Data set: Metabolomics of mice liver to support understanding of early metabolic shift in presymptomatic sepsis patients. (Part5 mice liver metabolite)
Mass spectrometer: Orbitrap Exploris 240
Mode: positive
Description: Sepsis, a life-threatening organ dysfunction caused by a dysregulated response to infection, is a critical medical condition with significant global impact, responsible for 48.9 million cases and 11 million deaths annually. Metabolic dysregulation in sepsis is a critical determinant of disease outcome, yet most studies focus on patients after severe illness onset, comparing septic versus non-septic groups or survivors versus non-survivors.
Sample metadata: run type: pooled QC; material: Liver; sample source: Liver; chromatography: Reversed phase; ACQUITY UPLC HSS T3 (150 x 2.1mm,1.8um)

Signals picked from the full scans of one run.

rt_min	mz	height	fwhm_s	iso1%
6.20	282.143	2.0e5	3	-
6.20	171.114	1.5e5	3	-
6.20	449.797	1.2e5	3	-
6.21	456.282	1.3e6	3	24
6.21	371.716	1.1e6	3	46
6.21	599.391	9.2e5	3	32
6.21	300.700	5.8e5	3	-
6.21	472.325	5.2e5	3	-
6.21	569.312	3.1e5	3	-
6.21	593.345	3.0e5	3	127
6.21	478.264	2.7e5	3	-
6.21	243.134	1.9e5	3	-
6.21	474.261	1.6e5	3	-
6.21	261.145	1.4e5	3	-
6.23	535.064	8.1e5	3	-
6.23	534.813	8.0e5	3	70
6.23	616.856	7.9e5	3	70
6.23	289.116	6.5e5	5	-
6.23	712.749	5.8e5	3	138
6.23	233.149	3.9e5	3	-
6.23	408.740	3.4e5	3	-
6.23	520.785	3.2e5	3	-
6.23	411.573	3.1e5	3	-
6.23	316.176	3.1e5	3	-
6.23	247.173	2.4e5	3	-
6.23	374.239	2.4e5	4	-
6.23	357.213	1.9e5	4	-
6.23	783.763	1.7e5	3	-
6.23	432.280	1.6e5	3	-
6.23	428.251	1.6e5	3	-
6.23	607.676	1.6e5	3	-
6.23	609.830	1.3e5	3	-
6.23	339.164	1.3e5	3	-
6.24	346.138	7.2e5	5	-
6.24	415.261	7.1e5	3	51
6.24	69.045	5.9e5	168	-
6.24	647.398	5.5e5	3	105
6.24	588.073	5.2e5	4	-
6.24	312.153	4.1e5	3	-
6.24	587.822	3.6e5	4	93
6.24	549.986	2.9e5	3	90
6.24	459.264	2.9e5	3	66
6.24	390.735	2.4e5	3	62
6.24	196.097	2.1e5	3	-
6.24	764.389	1.6e5	3	-
6.24	485.269	1.5e5	3	-
6.24	764.139	1.2e5	2	142
6.25	657.775	9.4e5	3	-
6.25	658.377	9.3e5	3	-
6.25	822.218	9.2e5	3	60
6.25	529.651	8.5e5	3	90
6.25	324.156	6.8e5	3	-
6.25	548.649	6.0e5	3	-
6.25	821.967	5.4e5	3	149
6.25	380.230	5.1e5	3	54
6.25	658.577	4.9e5	3	-
6.25	442.790	4.8e5	3	-
6.25	548.481	4.4e5	3	73
6.25	343.198	3.4e5	3	-
6.25	491.250	2.6e5	3	-
6.25	662.573	2.1e5	3	-
6.25	662.373	2.0e5	3	-
6.25	310.138	1.8e5	3	-
6.25	332.182	1.7e5	7	-
6.26	277.118	1.4e6	3	-
6.26	295.129	1.4e6	3	-
6.26	261.127	1.2e6	3	-
6.26	372.187	1.1e6	3	-
6.26	296.158	5.4e5	3	-
6.26	274.176	5.3e5	3	-
6.26	332.218	5.1e5	3	-
6.26	239.137	4.8e5	3	-
6.26	715.867	3.4e5	2	-
6.26	548.315	3.2e5	3	101
6.26	354.200	3.2e5	3	-
6.26	185.128	3.0e5	3	-
6.26	314.208	2.9e5	3	-
6.26	530.294	2.6e5	3	-
6.26	419.740	1.4e5	4	-
6.27	508.272	7.7e5	3	85
6.27	354.706	7.5e5	3	40
6.27	516.727	7.1e5	3	59
6.27	581.337	4.2e5	3	-
6.27	485.640	4.2e5	3	64
6.27	297.144	3.8e5	3	-
6.27	409.172	2.0e5	3	-
6.27	762.406	1.7e5	3	-
6.27	384.159	1.3e5	3	-
6.28	281.113	1.3e6	3	-
6.28	147.076	6.6e5	4	-
6.28	320.128	5.5e5	3	-
6.28	342.110	3.8e5	3	-
6.28	209.138	3.2e5	3	-
6.28	536.810	1.9e5	3	-
6.28	557.303	1.2e5	3	-
6.29	326.169	1.4e6	3	-
6.29	625.003	1.1e6	3	88
6.29	362.218	7.9e5	3	-
6.29	581.988	5.9e5	4	80
6.29	329.218	5.1e5	3	-
6.29	215.139	4.8e5	3	-
6.29	689.025	2.7e5	3	113
6.29	683.366	2.3e5	3	-
6.29	187.144	1.9e5	5	-
6.29	560.666	1.8e5	3	102
6.29	447.244	1.5e5	3	-
6.29	626.344	1.5e5	3	-
6.29	579.323	1.3e5	4	-
6.29	693.393	1.3e5	3	-
6.30	575.491	9.7e5	3	-
6.30	648.682	9.3e5	3	95
6.30	606.323	9.1e5	3	59
6.30	576.160	8.1e5	3	-
6.30	275.160	8.0e5	3	-
6.30	694.985	7.3e5	3	-
6.30	701.373	6.9e5	3	-
6.30	358.207	6.6e5	3	-
6.30	695.186	6.4e5	3	-
6.30	527.356	6.4e5	3	31
6.30	701.573	6.0e5	3	-
6.30	486.309	4.8e5	3	68
6.30	701.172	4.5e5	3	38
6.30	701.773	4.1e5	3	-
6.30	695.386	4.1e5	3	-
6.30	497.234	3.8e5	2	-
6.30	227.175	3.5e5	5	-
6.30	293.150	3.3e5	3	-
6.30	500.585	3.1e5	3	101
6.30	707.715	3.1e5	3	118
6.30	868.480	3.0e5	3	-
6.30	695.587	2.5e5	3	-
6.30	701.973	2.4e5	3	-
6.30	482.774	2.2e5	3	-
6.30	475.252	2.2e5	3	-
6.30	294.861	1.9e5	5	59
6.30	705.969	1.7e5	3	-
6.30	330.212	1.4e5	3	-
6.30	122.096	1.2e5	3	-
6.30	667.356	1.2e5	3	-
6.31	539.302	1.3e6	3	82
6.31	324.190	1.3e6	3	-
6.31	481.941	1.1e6	3	108
6.31	534.262	1.1e6	3	61
6.31	441.788	1.1e6	3	54
6.31	213.160	1.0e6	3	-
6.31	722.408	6.7e5	3	79
6.31	337.203	4.7e5	2	-
6.31	808.451	4.2e5	3	91
6.31	132.102	3.7e5	4	-
6.31	630.009	3.3e5	3	-
6.31	389.235	3.0e5	3	-
6.31	566.336	3.0e5	3	64
6.31	371.193	2.5e5	3	-
6.31	509.296	1.7e5	4	-
6.31	729.461	1.6e5	3	-
6.31	620.835	1.4e5	3	-
6.31	758.634	1.3e5	3	-
6.33	308.161	1.1e6	3	-
6.33	500.356	9.6e5	3	-
6.33	72.081	8.5e5	3	-
6.33	612.845	7.8e5	3	56
6.33	704.796	6.7e5	2	-
6.33	546.966	6.4e5	3	87
6.33	289.116	6.2e5	3	-
6.33	239.137	6.0e5	3	-
6.33	642.318	4.9e5	3	57
6.33	673.039	4.6e5	2	-
6.33	705.197	4.4e5	3	-
6.33	554.313	4.2e5	3	87
6.33	880.993	4.2e5	2	-
6.33	330.143	4.1e5	3	-
6.33	880.743	3.8e5	3	64
6.33	704.596	3.5e5	3	-
6.33	250.681	3.2e5	3	-
6.33	368.229	3.0e5	3	-
6.33	300.192	2.9e5	4	-
6.33	673.708	2.9e5	2	-
6.33	587.665	2.6e5	3	-
6.33	534.323	2.5e5	3	72
6.33	169.086	2.5e5	5	-
6.33	452.237	2.5e5	2	-
6.33	185.165	2.4e5	3	-
6.33	692.038	1.5e5	5	-
6.33	587.331	1.4e5	5	-
6.33	511.631	1.3e5	5	-
6.33	605.373	1.2e5	4	-
6.34	120.081	9.2e5	3	-
6.34	295.165	7.2e5	3	-
6.34	750.883	5.7e5	3	86
6.34	235.670	5.2e5	3	-
6.34	409.208	4.6e5	3	-
6.34	353.722	4.3e5	3	-
6.34	470.334	4.2e5	3	-
6.34	392.182	3.6e5	3	-
6.34	834.427	3.6e5	3	51
6.34	468.288	3.2e5	3	-
6.34	501.257	1.7e5	4	-
6.35	259.105	1.4e6	3	-
6.35	458.310	4.1e5	2	-
6.35	694.905	3.8e5	3	-
